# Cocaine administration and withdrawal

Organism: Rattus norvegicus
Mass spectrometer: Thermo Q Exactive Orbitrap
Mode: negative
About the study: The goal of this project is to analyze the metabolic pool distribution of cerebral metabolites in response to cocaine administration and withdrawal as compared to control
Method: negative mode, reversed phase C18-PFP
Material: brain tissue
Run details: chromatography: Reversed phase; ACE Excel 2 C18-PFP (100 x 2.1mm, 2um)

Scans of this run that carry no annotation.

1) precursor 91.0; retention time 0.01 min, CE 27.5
#质荷比|相对强度
58.9|58
71.0|106
88.9|45
90.9|999

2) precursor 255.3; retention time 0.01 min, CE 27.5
#质荷比|相对强度
165.3|31
192.1|53
199.2|61
211.3|71
231.9|51
236.0|213
236.8|999
237.5|82
238.1|149
242.5|51
245.2|136
245.9|67
255.2|699

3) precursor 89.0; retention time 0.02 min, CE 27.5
#质荷比|相对强度
88.1|83
89.0|999

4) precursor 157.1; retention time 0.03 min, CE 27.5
#质荷比|相对强度
57.1|9
95.0|26
101.1|9
111.0|16
112.0|14
113.1|70
116.0|7
116.9|18
128.0|7
139.0|94
157.1|999

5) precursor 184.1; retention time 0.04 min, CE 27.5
#质荷比|相对强度
56.7|96
69.0|75
73.1|101
89.0|520
92.0|74
101.1|84
109.0|96
125.0|108
137.2|193
139.0|999
140.0|176
165.0|996
167.1|110
168.0|129

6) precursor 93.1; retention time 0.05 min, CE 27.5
#质荷比|相对强度
92.9|999

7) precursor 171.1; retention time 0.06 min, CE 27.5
#质荷比|相对强度
56.9|11
71.1|12
80.8|10
108.9|37
125.0|108
126.0|90
127.1|195
140.0|17
152.0|28
153.0|62
154.1|88
159.0|21
162.0|12
171.0|999

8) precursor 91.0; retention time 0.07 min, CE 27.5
#质荷比|相对强度
58.9|48
71.0|73
89.0|29
91.0|999

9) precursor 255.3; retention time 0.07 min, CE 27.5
#质荷比|相对强度
106.2|107
166.9|59
210.0|55
211.0|164
212.2|34
213.1|75
227.0|34
232.9|204
235.8|42
236.9|999
237.9|137
244.9|44
246.0|182
255.1|523

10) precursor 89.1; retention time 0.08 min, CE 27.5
#质荷比|相对强度
88.0|115
88.9|999

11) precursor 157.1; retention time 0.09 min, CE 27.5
#质荷比|相对强度
98.1|6
98.9|6
101.1|14
111.4|11
112.0|14
113.0|121
114.1|9
116.9|11
126.0|18
126.9|15
138.0|25
139.1|55
157.0|999

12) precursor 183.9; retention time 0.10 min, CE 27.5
#质荷比|相对强度
68.9|69
88.8|337
97.1|104
100.9|96
133.0|33
139.0|999
140.0|204
141.1|86
150.8|68
154.0|40
155.0|63
164.8|351
166.1|155
169.1|35

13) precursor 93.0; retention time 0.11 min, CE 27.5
#质荷比|相对强度
91.8|10
92.9|999

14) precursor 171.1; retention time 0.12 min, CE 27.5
#质荷比|相对强度
75.0|18
82.9|18
87.1|25
125.0|41
126.0|67
127.0|255
128.2|13
133.3|11
140.9|33
143.1|25
152.1|37
153.1|324
154.0|18
171.2|999

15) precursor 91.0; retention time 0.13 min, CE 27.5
#质荷比|相对强度
59.0|60
71.0|91
89.0|48
90.9|999

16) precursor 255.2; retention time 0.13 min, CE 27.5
#质荷比|相对强度
136.7|112
184.2|43
198.8|108
211.0|92
212.1|98
223.2|54
229.3|33
235.9|122
236.9|999
237.8|44
242.4|98
245.8|164
247.2|70
255.1|274

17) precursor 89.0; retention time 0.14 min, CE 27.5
#质荷比|相对强度
88.0|84
89.0|999

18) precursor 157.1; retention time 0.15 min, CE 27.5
#质荷比|相对强度
59.0|11
95.4|11
97.1|9
98.9|7
100.9|11
111.9|11
113.0|67
114.0|7
116.9|10
130.0|10
139.0|57
157.0|999

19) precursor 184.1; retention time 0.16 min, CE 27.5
#质荷比|相对强度
89.0|508
97.1|196
101.1|75
108.8|66
115.2|96
123.8|62
139.1|999
140.1|142
141.1|130
155.0|128
165.0|946
166.0|85
166.9|75
171.5|56

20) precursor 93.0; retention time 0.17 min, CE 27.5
#质荷比|相对强度
72.9|7
93.0|999

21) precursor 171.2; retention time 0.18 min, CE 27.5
#质荷比|相对强度
108.9|46
113.1|19
125.2|100
126.3|122
127.1|230
128.0|19
152.9|398
154.0|26
171.0|999

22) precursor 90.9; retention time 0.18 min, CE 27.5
#质荷比|相对强度
59.0|57
70.9|83
88.9|25
91.0|999

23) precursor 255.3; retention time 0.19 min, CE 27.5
#质荷比|相对强度
125.2|32
168.0|34
193.0|51
209.2|60
211.1|180
227.1|40
232.3|239
236.1|103
236.8|999
237.9|89
240.3|56
245.9|75
255.1|241

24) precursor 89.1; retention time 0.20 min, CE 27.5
#质荷比|相对强度
87.9|66
88.9|999

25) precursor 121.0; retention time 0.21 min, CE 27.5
#质荷比|相对强度
76.9|91
92.8|10
101.1|12
120.9|999

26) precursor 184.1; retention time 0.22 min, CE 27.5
#质荷比|相对强度
57.0|101
89.0|538
97.0|89
101.0|72
108.7|85
122.9|76
138.9|999
140.1|188
141.1|258
156.0|66
160.8|96
164.9|631
166.1|308
175.9|64

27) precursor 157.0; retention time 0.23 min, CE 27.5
#质荷比|相对强度
59.0|6
78.9|5
95.1|11
99.1|15
101.0|11
112.0|8
113.0|92
118.0|8
129.0|20
138.1|10
139.0|128
140.3|12
141.1|17
157.0|999

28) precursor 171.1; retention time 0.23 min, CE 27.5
#质荷比|相对强度
73.1|13
102.2|25
111.0|47
113.0|23
125.1|29
125.8|34
127.1|280
141.0|24
150.0|10
152.3|33
153.1|165
154.2|56
155.1|15
171.1|999

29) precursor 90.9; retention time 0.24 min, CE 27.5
#质荷比|相对强度
59.1|80
70.9|80
89.1|37
90.9|999

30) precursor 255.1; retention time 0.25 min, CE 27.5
#质荷比|相对强度
134.0|49
167.3|39
183.3|85
192.1|46
196.0|38
210.8|89
234.0|57
236.0|138
236.9|999
238.0|82
244.9|150
246.2|81
253.1|43
255.2|456
